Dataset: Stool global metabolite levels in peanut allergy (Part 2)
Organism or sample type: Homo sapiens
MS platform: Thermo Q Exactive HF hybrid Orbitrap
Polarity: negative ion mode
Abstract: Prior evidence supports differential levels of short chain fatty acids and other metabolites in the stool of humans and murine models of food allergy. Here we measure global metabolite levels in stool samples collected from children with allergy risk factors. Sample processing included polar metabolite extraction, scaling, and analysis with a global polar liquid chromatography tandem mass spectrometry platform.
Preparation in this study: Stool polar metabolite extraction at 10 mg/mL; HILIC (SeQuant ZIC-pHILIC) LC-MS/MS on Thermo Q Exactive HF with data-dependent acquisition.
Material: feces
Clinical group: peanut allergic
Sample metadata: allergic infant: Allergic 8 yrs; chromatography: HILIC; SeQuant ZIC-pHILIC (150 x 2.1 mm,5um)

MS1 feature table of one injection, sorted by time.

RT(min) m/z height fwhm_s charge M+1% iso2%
3.70 172.9907 8.5e4 8 - - -
3.70 123.9011 7.0e4 21 - - -
3.70 198.0892 6.4e4 6 - - -
3.70 93.0003 5.9e4 8 - - -
3.70 199.1698 5.7e4 5 - - -
3.73 234.1690 1.1e5 56 - - -
3.73 123.0440 1.0e5 10 - - -
3.73 137.0234 6.1e4 5 - - -
3.73 401.1247 6.0e4 11 - - -
3.73 314.1694 5.6e4 10 - - -
3.73 89.0384 5.2e4 11 - - -
3.75 166.0536 1.7e5 16 - - -
3.75 227.0344 8.1e4 18 - - -
3.75 353.1351 7.6e4 13 - - -
3.75 317.1392 5.6e4 15 - - -
3.75 281.0667 5.5e4 18 - - -
3.75 281.1036 5.3e4 6 - - -
3.75 96.2337 5.1e4 11 - - -
3.78 131.0441 1.3e5 11 - - -
3.78 215.0557 1.2e5 32 - - -
3.78 106.0402 1.1e5 12 - - -
3.78 111.0192 8.5e4 39 - - -
3.78 165.0179 7.8e4 11 - - -
3.78 300.1534 6.8e4 9 - - -
3.78 114.9353 5.7e4 13 - - -
3.78 138.0187 5.3e4 9 - - -
3.78 260.1138 5.0e4 10 - - -
3.78 147.0480 4.8e4 10 - - -
3.80 131.0974 2.5e5 13 - - -
3.80 130.0867 1.5e5 9 - - -
3.80 208.0610 1.4e5 30 - - -
3.80 165.0930 1.3e5 17 - - -
3.80 147.0442 1.1e5 13 - - -
3.80 96.9688 9.7e4 11 - - -
3.80 309.0977 7.1e4 17 - - -
3.80 182.0817 6.4e4 21 - - -
3.80 119.0493 6.1e4 11 - - -
3.80 237.0402 5.3e4 9 - - -
3.80 183.0657 4.3e4 11 - - -
3.83 321.1455 3.1e5 80 1 20 -
3.83 187.0607 2.7e5 21 - - -
3.83 487.2374 1.6e5 19 - - -
3.83 137.0601 1.5e5 12 - - -
3.83 241.0716 1.1e5 18 - - -
3.83 285.0979 1.0e5 27 - - -
3.83 158.0814 1.0e5 13 - - -
3.83 122.0316 1.0e5 12 - - -
3.83 453.3219 1.0e5 40 - - -
3.83 271.1186 6.0e4 9 - - -
3.83 265.0717 5.7e4 23 - - -
3.83 323.0771 5.6e4 8 - - -
3.83 147.0115 5.5e4 18 - - -
3.83 273.0614 5.4e4 14 - - -
3.86 123.0445 2.4e5 12 - - -
3.86 173.0813 2.3e5 20 - - -
3.86 144.9748 2.1e5 27 - - -
3.86 293.1508 7.0e4 14 - - -
3.86 203.0558 5.4e4 17 - - -
3.88 242.6083 7.4e4 10 - - -
3.88 91.0388 5.5e4 8 - - -
3.88 149.9677 4.7e4 8 - - -
3.88 180.0658 4.5e4 16 - - -
3.88 226.0174 4.5e4 19 - - -
3.91 131.0429 2.3e5 20 - - -
3.91 165.0164 1.3e5 24 - - -
3.91 283.0822 9.6e4 52 - - -
3.91 166.9779 6.8e4 14 - - -
3.91 221.0829 5.4e4 11 - - -
3.91 164.0202 5.3e4 16 - - -
3.93 233.0928 8.0e4 16 - - -
3.93 147.0115 7.2e4 12 - - -
3.93 225.0400 7.1e4 12 - - -
3.93 88.0393 6.6e4 30 - - -
3.93 247.1186 6.3e4 12 - - -
3.93 80.0106 5.8e4 8 - - -
3.95 130.0866 1.2e5 19 - - -
3.95 96.9686 9.6e4 35 - - -
3.95 406.2690 8.4e4 11 - - -
3.95 172.1162 7.2e4 14 - - -
3.95 470.2295 7.0e4 10 - - -
3.95 254.1032 6.7e4 26 - - -
3.95 209.0450 4.5e4 13 - - -
3.97 299.1499 3.0e5 54 - - -
3.97 187.0607 1.9e5 13 - - -
3.97 171.0656 8.0e4 15 - - -
3.97 133.0320 6.6e4 8 - - -
3.97 74.9897 6.5e4 9 - - -
3.97 339.1089 4.8e4 31 - - -
3.97 403.1399 4.7e4 32 - - -
3.99 157.1229 1.5e5 68 - - -
3.99 172.9912 1.2e5 12 - - -
3.99 194.0816 8.3e4 19 - - -
3.99 165.0938 7.2e4 15 - - -
3.99 166.0176 6.7e4 10 - - -
3.99 209.0675 6.7e4 17 - - -
3.99 253.0503 6.3e4 18 - - -
3.99 192.0661 5.2e4 22 - - -
3.99 141.0550 5.2e4 14 - - -
3.99 91.0053 4.1e4 18 - - -
4.02 166.0538 2.4e5 38 - - -
4.02 305.1028 8.1e4 14 - - -
4.02 134.0063 7.1e4 8 - - -
4.02 242.1028 6.6e4 45 - - -
4.04 116.0425 1.1e5 13 - - -
4.04 227.1032 1.0e5 13 - - -
4.04 172.9904 9.3e4 14 - - -
4.04 241.0725 8.8e4 11 - - -
4.04 133.0321 7.8e4 18 - - -
4.04 176.0712 7.4e4 29 - - -
4.04 114.9354 7.2e4 18 - - -
4.04 87.0076 5.7e4 15 - - -
4.04 267.6580 5.7e4 13 - - -
4.04 90.9702 5.6e4 19 - - -
4.04 362.1453 5.4e4 20 - - -
4.04 115.0612 4.9e4 12 - - -
4.07 101.0716 1.2e5 16 - - -
4.07 99.0441 8.9e4 31 - - -
4.07 135.0723 7.2e4 26 - - -
4.07 367.2487 5.8e4 12 - - -
4.07 100.8380 5.5e4 12 - - -
4.07 483.3326 5.2e4 12 - - -
4.07 122.9669 5.2e4 12 - - -
4.07 239.0922 4.7e4 15 - - -
4.07 93.0177 4.5e4 19 - - -
4.09 87.0442 1.7e5 22 - - -
4.09 165.0176 5.5e4 7 - - -
4.11 93.0336 2.3e5 21 - - -
4.11 107.0493 1.7e5 19 - - -
4.11 130.0866 1.0e5 25 - - -
4.11 126.9852 8.0e4 6 - - -
4.11 297.0980 8.0e4 31 - - -
4.11 99.0444 7.3e4 36 - - -
4.11 235.0609 7.0e4 38 - - -
4.11 270.0697 5.1e4 16 - - -
4.11 189.0763 5.0e4 8 - - -
4.11 77.7540 4.2e4 6 - - -
4.11 77.7871 4.2e4 10 - - -
4.13 100.8191 1.8e5 34 - - -
4.13 101.3013 1.7e5 34 - - -
4.13 242.1075 1.6e5 12 - - -
4.13 284.0055 1.4e5 22 - - -
4.13 116.0790 1.1e5 17 - - -
4.13 126.9849 9.5e4 12 - - -
4.13 299.0769 7.1e4 6 - - -
4.13 313.0931 5.5e4 5 - - -
4.13 270.0705 5.1e4 17 - - -
4.13 192.0496 5.0e4 9 - - -
4.13 233.6033 4.7e4 8 - - -
4.13 93.0180 4.6e4 17 - - -
4.15 151.0397 8.1e4 10 - - -
4.15 188.9856 6.4e4 7 - - -
4.15 91.0698 6.0e4 11 - - -
4.15 125.0237 5.2e4 11 - - -
4.15 279.2331 4.7e4 10 - - -
4.15 281.0669 4.6e4 18 - - -
4.18 92.0206 7.8e4 7 - - -
4.18 172.6118 5.8e4 8 - - -
4.18 103.9977 5.5e4 10 - - -
4.20 106.0401 2.3e5 6 - - -
4.20 116.0708 7.9e4 10 - - -
4.20 116.0426 7.3e4 7 - - -
4.20 309.0981 5.4e4 19 - - -
4.20 159.0657 5.3e4 22 - - -
4.20 399.1086 5.0e4 8 - - -
4.20 115.0167 4.7e4 13 - - -
4.22 229.1191 2.5e5 64 1 9 -
4.22 371.0771 8.9e4 17 - - -
4.22 399.0012 7.3e4 13 - - -
4.22 135.0158 7.1e4 21 - - -
4.22 234.0771 4.2e4 8 - - -
4.24 171.1134 1.6e5 7 - - -
4.24 201.0763 1.3e5 41 - - -
4.24 458.0028 1.2e5 30 - - -
4.24 262.0707 1.1e5 9 - - -
4.24 325.0927 9.2e4 36 - - -
4.24 179.0570 8.0e4 20 - - -
4.24 132.0481 8.0e4 16 - - -
4.24 98.0237 7.2e4 9 - - -
4.24 132.0471 6.8e4 18 - - -
4.24 125.0237 5.5e4 10 - - -
4.24 225.0403 5.4e4 11 - - -
4.24 191.0570 5.3e4 15 - - -
4.24 166.9566 4.8e4 19 - - -
4.24 188.0021 4.4e4 8 - - -
4.26 102.0443 1.2e5 32 - - -
4.26 133.0322 1.0e5 10 - - -
4.26 199.1083 9.1e4 52 - - -
4.26 161.0448 6.4e4 13 - - -
4.26 171.0655 6.3e4 24 - - -
4.28 395.0071 1.8e5 33 - - -
4.28 229.5825 8.6e4 10 - - -
4.28 171.1384 6.1e4 41 - - -
4.28 230.1030 4.9e4 14 - - -
4.30 249.0977 2.7e5 33 - - -
4.30 257.1393 1.0e5 42 - - -
4.30 223.0608 1.0e5 30 - - -
4.30 106.0401 9.9e4 5 - - -
4.30 459.9998 9.9e4 26 - - -
4.30 167.0708 6.6e4 26 - - -
4.30 74.9897 6.1e4 5 - - -
